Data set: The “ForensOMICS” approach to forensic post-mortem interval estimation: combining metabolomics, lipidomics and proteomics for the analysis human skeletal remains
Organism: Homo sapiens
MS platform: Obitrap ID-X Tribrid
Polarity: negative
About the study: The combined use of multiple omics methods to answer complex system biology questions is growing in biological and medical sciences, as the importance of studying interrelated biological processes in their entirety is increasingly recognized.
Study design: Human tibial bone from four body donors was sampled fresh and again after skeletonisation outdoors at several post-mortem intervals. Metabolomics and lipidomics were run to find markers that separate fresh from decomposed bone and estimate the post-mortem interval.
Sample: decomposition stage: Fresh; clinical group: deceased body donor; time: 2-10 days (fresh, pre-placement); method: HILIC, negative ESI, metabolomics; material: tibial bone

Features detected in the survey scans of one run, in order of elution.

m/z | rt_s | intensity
1029.428 | 125 | 3.0e4
451.206 | 125 | 1.3e5
826.470 | 125 | 8.3e4
469.282 | 125 | 8.3e4
683.474 | 125 | 6.8e4
389.196 | 125 | 6.0e4
643.021 | 125 | 5.5e4
604.980 | 125 | 5.2e4
598.002 | 125 | 5.0e4
509.331 | 125 | 4.6e4
571.492 | 125 | 4.6e4
368.278 | 125 | 4.4e4
748.622 | 125 | 4.3e4
379.241 | 125 | 4.1e4
385.311 | 125 | 3.7e4
463.268 | 125 | 3.6e4
653.480 | 125 | 3.3e4
497.202 | 126 | 1.2e5
463.289 | 126 | 9.7e4
893.454 | 126 | 8.1e4
579.008 | 126 | 6.0e4
419.206 | 126 | 5.8e4
831.423 | 126 | 5.4e4
433.279 | 126 | 5.2e4
633.483 | 126 | 4.7e4
513.308 | 126 | 4.7e4
429.240 | 126 | 4.6e4
674.581 | 126 | 4.4e4
380.241 | 126 | 3.4e4
752.466 | 126 | 3.4e4
418.305 | 126 | 3.3e4
384.235 | 126 | 1.5e5
693.529 | 126 | 9.9e4
741.456 | 126 | 9.7e4
679.463 | 126 | 8.3e4
625.520 | 126 | 8.0e4
1079.726 | 126 | 7.3e4
643.531 | 126 | 6.9e4
481.223 | 126 | 4.8e4
645.474 | 126 | 4.6e4
773.454 | 126 | 4.3e4
612.519 | 126 | 4.3e4
1147.714 | 126 | 4.2e4
553.125 | 126 | 3.9e4
362.253 | 126 | 3.4e4
456.259 | 126 | 3.2e4
959.726 | 126 | 3.0e4
1005.720 | 126 | 2.9e4
1011.739 | 127 | 1.5e5
417.284 | 127 | 1.5e5
1066.993 | 127 | 1.5e5
637.484 | 127 | 1.3e5
405.226 | 127 | 1.2e5
763.436 | 127 | 1.1e5
363.219 | 127 | 1.0e5
395.261 | 127 | 9.8e4
425.203 | 127 | 9.1e4
705.466 | 127 | 8.8e4
519.194 | 127 | 7.8e4
912.657 | 127 | 7.4e4
426.299 | 127 | 6.8e4
493.191 | 127 | 6.3e4
510.305 | 127 | 6.3e4
819.449 | 127 | 6.1e4
493.307 | 127 | 6.0e4
656.531 | 127 | 5.6e4
441.188 | 127 | 5.4e4
509.286 | 127 | 5.2e4
747.451 | 127 | 5.0e4
675.557 | 127 | 4.9e4
652.505 | 127 | 4.9e4
659.487 | 127 | 4.8e4
870.610 | 127 | 4.5e4
1085.682 | 127 | 4.5e4
557.263 | 127 | 4.2e4
665.513 | 127 | 4.2e4
796.531 | 127 | 4.1e4
937.735 | 127 | 4.0e4
613.523 | 127 | 4.0e4
423.265 | 127 | 3.8e4
561.178 | 127 | 3.8e4
733.413 | 127 | 3.5e4
613.110 | 127 | 3.4e4
706.478 | 127 | 3.3e4
1095.702 | 127 | 2.9e4
896.263 | 127 | 2.9e4
366.300 | 128 | 8.8e4
509.176 | 128 | 8.6e4
660.517 | 128 | 8.1e4
751.462 | 128 | 6.4e4
713.472 | 128 | 6.3e4
728.503 | 128 | 5.7e4
452.222 | 128 | 5.6e4
526.355 | 128 | 5.6e4
670.542 | 128 | 5.4e4
411.251 | 128 | 5.2e4
487.195 | 128 | 5.0e4
759.486 | 128 | 3.7e4
462.292 | 128 | 3.4e4
899.409 | 128 | 3.4e4
527.358 | 128 | 3.2e4
815.438 | 128 | 3.2e4
673.578 | 128 | 7.6e4
587.181 | 128 | 6.1e4
474.243 | 128 | 5.4e4
671.545 | 128 | 4.4e4
887.436 | 128 | 4.3e4
894.457 | 128 | 4.1e4
416.316 | 128 | 4.0e4
625.031 | 128 | 3.4e4
556.347 | 129 | 1.3e5
633.177 | 129 | 6.7e4
935.260 | 129 | 5.1e4
823.594 | 129 | 2.9e4
577.163 | 129 | 5.3e4
639.194 | 130 | 1.2e5
565.189 | 130 | 9.2e4
707.181 | 130 | 9.1e4
481.352 | 130 | 6.1e4
701.164 | 130 | 4.9e4
769.151 | 130 | 4.4e4
645.151 | 130 | 4.3e4
680.017 | 130 | 3.9e4
781.125 | 130 | 3.9e4
658.993 | 130 | 3.9e4
510.179 | 130 | 3.2e4
713.139 | 130 | 3.1e4
392.315 | 131 | 1.1e5
659.115 | 131 | 1.0e5
415.316 | 131 | 9.5e4
467.300 | 131 | 6.1e4
775.168 | 131 | 5.3e4
827.448 | 131 | 3.1e4
843.155 | 131 | 3.0e4
352.284 | 131 | 2.9e4
375.289 | 131 | 4.7e4
709.013 | 131 | 4.3e4
610.975 | 131 | 4.0e4
794.978 | 131 | 3.7e4
479.015 | 131 | 3.1e4
588.328 | 131 | 2.9e4
649.011 | 132 | 1.1e5
583.117 | 132 | 7.6e4
697.991 | 132 | 5.4e4
714.473 | 132 | 3.4e4
443.351 | 132 | 1.2e5
395.242 | 132 | 7.4e4
651.472 | 132 | 5.5e4
365.233 | 132 | 4.7e4
419.300 | 132 | 4.4e4
465.321 | 132 | 4.1e4
685.362 | 132 | 4.0e4
740.976 | 132 | 3.6e4
538.313 | 132 | 3.6e4
773.375 | 132 | 3.2e4
669.398 | 132 | 3.1e4
357.299 | 133 | 7.4e4
726.385 | 133 | 3.8e4
655.066 | 133 | 2.9e4
468.895 | 134 | 5.7e4
707.391 | 134 | 5.1e4
717.419 | 134 | 5.1e4
375.165 | 134 | 4.4e4
624.991 | 134 | 3.5e4
500.276 | 134 | 3.4e4
831.395 | 134 | 3.1e4
564.328 | 134 | 1.0e5
480.308 | 134 | 6.5e4
400.907 | 134 | 3.5e4
401.924 | 134 | 2.9e4
510.879 | 135 | 5.4e4
656.883 | 135 | 4.9e4
442.892 | 135 | 4.8e4
374.905 | 135 | 4.8e4
536.882 | 135 | 4.7e4
662.839 | 135 | 3.3e4
469.911 | 135 | 3.1e4
394.294 | 135 | 1.4e5
559.344 | 135 | 6.6e4
407.242 | 135 | 4.3e4
666.982 | 136 | 8.8e4
445.258 | 136 | 5.7e4
712.987 | 136 | 4.4e4
650.866 | 137 | 4.1e4
604.869 | 137 | 3.8e4
699.008 | 137 | 3.6e4
725.425 | 137 | 3.3e4
635.478 | 137 | 3.1e4
627.144 | 137 | 3.1e4
633.490 | 137 | 2.9e4
958.564 | 137 | 3.3e4
530.368 | 138 | 5.9e4
428.315 | 138 | 4.5e4
380.315 | 138 | 4.3e4
412.121 | 138 | 4.0e4
443.300 | 138 | 2.9e4
509.334 | 138 | 5.5e4
745.048 | 138 | 3.1e4
582.878 | 139 | 6.5e4
578.866 | 139 | 3.6e4
